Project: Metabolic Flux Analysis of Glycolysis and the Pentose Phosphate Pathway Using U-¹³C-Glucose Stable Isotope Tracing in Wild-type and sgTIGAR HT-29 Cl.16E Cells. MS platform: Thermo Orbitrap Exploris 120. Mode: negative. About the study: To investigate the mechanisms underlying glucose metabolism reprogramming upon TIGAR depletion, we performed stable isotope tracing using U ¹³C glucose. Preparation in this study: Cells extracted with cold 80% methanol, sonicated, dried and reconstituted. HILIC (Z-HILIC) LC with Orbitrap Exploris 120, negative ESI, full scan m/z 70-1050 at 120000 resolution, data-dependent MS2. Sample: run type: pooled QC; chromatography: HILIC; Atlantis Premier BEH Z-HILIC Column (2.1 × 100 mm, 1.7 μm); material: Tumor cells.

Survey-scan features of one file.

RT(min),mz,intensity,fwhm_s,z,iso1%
3.44,300.937,4.1e4,1,-,-
3.44,233.800,3.9e4,1,-,-
3.44,179.856,3.8e4,2,-,-
3.44,335.080,3.6e4,2,-,-
3.44,235.800,3.6e4,2,-,-
3.44,225.088,3.5e4,2,-,-
3.44,370.124,3.5e4,1,-,-
3.44,176.002,3.4e4,2,-,-
3.44,223.839,3.3e4,3,-,-
3.44,156.931,3.2e4,2,-,-
3.44,221.066,3.2e4,2,-,-
3.44,247.040,3.1e4,2,-,-
3.44,207.979,3.0e4,2,-,-
3.44,226.816,3.0e4,2,-,-
3.44,224.819,2.6e4,2,-,-
3.44,324.080,2.6e4,3,-,-
3.44,330.131,2.4e4,3,-,-
3.45,277.074,2.2e5,1,-,-
3.45,198.954,2.0e5,2,-,-
3.45,221.053,1.9e5,3,-,-
3.45,264.023,1.9e5,2,-,-
3.45,258.921,1.7e5,2,-,-
3.45,258.109,1.7e5,2,-,-
3.45,187.042,1.6e5,2,-,-
3.45,232.925,1.6e5,3,-,-
3.45,221.012,1.2e5,2,-,-
3.45,161.842,1.2e5,2,-,-
3.45,276.932,1.2e5,2,-,-
3.45,247.009,1.1e5,2,-,-
3.45,201.071,1.1e5,2,-,-
3.45,222.870,1.1e5,1,-,-
3.45,373.125,9.2e4,2,-,-
3.45,222.012,9.0e4,1,-,-
3.45,170.829,7.9e4,1,-,-
3.45,223.050,7.1e4,3,-,-
3.45,157.031,6.9e4,2,-,-
3.45,276.077,5.5e4,2,-,-
3.45,159.939,5.1e4,2,-,-
3.45,257.924,3.8e4,1,-,-
3.45,186.046,3.7e4,2,-,-
3.45,259.120,3.7e4,2,-,-
3.45,166.054,3.6e4,2,-,-
3.45,238.802,3.4e4,2,-,-
3.45,203.074,3.1e4,2,-,-
3.45,280.938,2.8e4,2,-,-
3.45,257.033,2.8e4,1,-,-
3.45,372.129,2.7e4,2,-,-
3.45,377.085,2.5e4,2,-,-
3.45,259.012,2.2e4,2,-,-
3.45,199.954,2.1e4,1,-,-
3.47,193.979,2.3e4,9,-,-
3.47,195.976,3.2e4,10,-,-
3.48,217.016,2.1e4,3,-,-
3.50,289.069,4.6e4,5,-,-
3.50,388.985,2.7e4,7,-,-
3.52,225.934,1.3e5,4,-,-
3.52,227.931,9.2e4,4,-,-
3.52,188.002,6.1e4,4,-,-
3.52,192.067,5.4e4,9,-,-
3.53,158.082,8.4e4,10,-,-
3.53,165.019,6.1e4,7,-,-
3.53,201.113,3.6e4,10,-,-
3.53,225.952,2.5e4,6,-,-
3.53,158.046,2.5e4,11,-,-
3.53,332.660,2.3e4,5,-,-
3.53,304.063,2.0e4,6,-,-
3.54,221.958,1.1e5,5,1,16
3.54,159.066,5.5e4,9,-,-
3.54,187.072,4.8e4,8,-,-
3.54,185.981,4.3e4,6,-,-
3.54,215.129,3.5e4,8,-,-
3.54,163.015,2.1e4,8,-,-
3.54,291.891,2.0e4,4,-,-
3.55,187.098,2.2e5,9,1,11
3.55,171.078,1.3e5,9,-,-
3.55,173.082,9.5e4,9,-,-
3.55,211.072,7.9e4,8,-,-
3.55,170.046,6.9e4,9,-,-
3.55,227.960,4.3e4,5,-,-
3.55,279.039,3.4e4,9,-,-
3.55,206.082,3.1e4,8,-,-
3.55,157.062,2.4e4,10,-,-
3.55,229.145,2.3e4,7,-,-
3.55,161.885,2.1e4,6,-,-
3.55,210.884,2.1e4,7,-,-
3.55,161.022,7.0e4,2,-,-
3.55,302.066,5.1e4,8,1,16
3.55,247.093,4.5e4,3,-,-
3.55,174.947,3.8e4,6,-,-
3.55,159.887,3.6e4,8,-,-
3.55,157.040,3.2e4,3,-,-
3.55,185.057,2.4e4,11,-,-
3.55,171.041,2.3e4,7,-,-
3.55,248.977,2.0e4,3,-,-
3.56,362.970,3.6e4,12,-,-
3.56,180.034,2.5e4,5,-,-
3.56,195.077,2.1e4,10,-,-
3.57,197.958,1.2e5,5,-,-
3.57,308.116,1.1e5,3,-,-
3.57,154.947,1.0e5,9,-,-
3.57,217.083,9.9e4,3,-,-
3.57,172.098,3.7e4,10,-,-
3.57,200.951,3.3e4,6,-,-
3.57,278.928,3.1e4,5,-,-
3.57,180.990,3.1e4,13,-,-
3.57,216.965,2.1e4,5,-,-
3.58,151.026,8.5e4,9,-,-
3.58,243.062,6.1e4,10,-,-
3.58,224.040,5.7e4,3,-,-
3.58,186.114,4.3e4,13,-,-
3.58,156.030,3.1e4,8,-,-
3.58,319.983,2.4e4,12,-,-
3.58,322.114,7.6e4,3,-,-
3.58,275.935,7.2e4,5,-,-
3.58,199.954,5.7e4,5,-,-
3.58,333.099,3.8e4,2,-,-
3.58,269.054,3.5e4,12,-,-
3.58,156.067,3.4e4,10,-,-
3.58,192.023,3.1e4,3,-,-
3.58,171.066,3.0e4,6,-,-
3.58,167.083,2.9e4,10,-,-
3.58,332.916,2.6e4,3,-,-
3.58,243.944,2.4e4,2,-,-
3.58,206.908,2.3e4,3,-,-
3.58,329.922,2.2e4,2,-,-
3.59,334.095,1.3e5,3,-,-
3.59,312.908,1.3e5,4,1,22
3.59,182.857,1.1e5,7,-,-
3.59,257.925,8.9e4,4,-,-
3.59,330.919,6.1e4,3,-,-
3.59,277.931,5.8e4,4,-,-
3.59,280.983,5.0e4,13,-,-
3.59,233.078,4.8e4,10,-,-
3.59,242.176,4.6e4,13,-,-
3.59,311.912,3.6e4,4,-,-
3.59,165.042,3.4e4,12,-,-
3.59,173.009,3.4e4,5,-,-
3.59,179.046,3.2e4,7,-,-
3.59,260.918,3.1e4,4,-,-
3.59,196.994,3.0e4,6,-,-
3.59,155.046,2.8e4,12,-,-
3.59,241.001,2.7e4,5,-,-
3.59,188.093,2.4e4,9,-,-
3.59,322.999,2.3e4,5,-,-
3.60,223.009,2.3e5,5,-,-
3.60,264.023,1.5e5,5,-,-
3.60,293.010,1.3e5,4,-,-
3.60,357.067,9.5e4,2,-,-
3.60,239.023,6.8e4,4,-,-
3.60,247.009,6.7e4,6,-,-
3.60,259.921,5.7e4,4,-,-
3.60,157.031,5.6e4,7,-,-
3.60,181.857,4.8e4,6,-,-
3.60,367.996,3.9e4,3,-,-
3.60,294.994,3.0e4,3,-,-
3.60,300.968,2.3e4,4,-,-
3.61,176.859,2.0e5,6,-,-
3.61,339.056,1.6e5,2,-,-
3.61,277.074,1.5e5,4,-,-
3.61,154.916,1.2e5,3,-,-
3.61,263.058,1.1e5,5,-,-
3.61,221.012,8.3e4,5,-,-
3.61,321.045,8.1e4,2,-,-
3.61,368.993,6.8e4,3,-,-
3.61,222.012,5.9e4,4,-,-
3.61,180.856,5.4e4,6,-,-
3.61,159.939,5.3e4,5,-,-
3.61,267.110,5.1e4,3,-,-
3.61,295.007,5.1e4,5,-,-
3.61,184.859,5.1e4,6,-,-
3.61,154.062,4.8e4,4,-,-
3.61,306.077,4.4e4,3,-,-
3.61,379.069,3.6e4,3,-,-
3.61,387.004,3.5e4,3,-,-
3.61,307.066,3.4e4,5,-,-
3.61,257.033,3.3e4,3,-,-
3.61,276.077,3.2e4,5,-,-
3.61,338.060,2.8e4,2,-,-
3.61,154.875,2.6e4,4,-,-
3.61,192.890,2.6e4,4,-,-
3.61,291.089,2.6e4,4,-,-
3.61,292.891,2.5e4,3,-,-
3.61,325.027,2.5e4,3,-,-
3.61,161.903,2.3e4,4,-,-
3.61,324.986,2.3e4,4,-,-
3.61,213.088,2.3e4,5,-,-
3.61,166.055,2.2e4,6,-,-
3.61,227.129,2.2e4,8,-,-
3.61,233.093,2.1e4,7,-,-
3.61,152.035,2.1e4,10,-,-
3.61,220.971,2.1e4,5,-,-
3.61,195.906,1.9e5,2,-,-
3.61,255.822,1.8e5,2,-,-
3.61,221.842,1.7e5,2,-,-
3.61,179.861,1.2e5,6,-,-
3.61,161.022,1.0e5,2,-,-
3.61,161.842,9.8e4,4,-,-
3.61,382.955,9.0e4,1,-,-
3.61,170.829,8.8e4,4,-,-
3.61,176.895,7.4e4,3,-,-
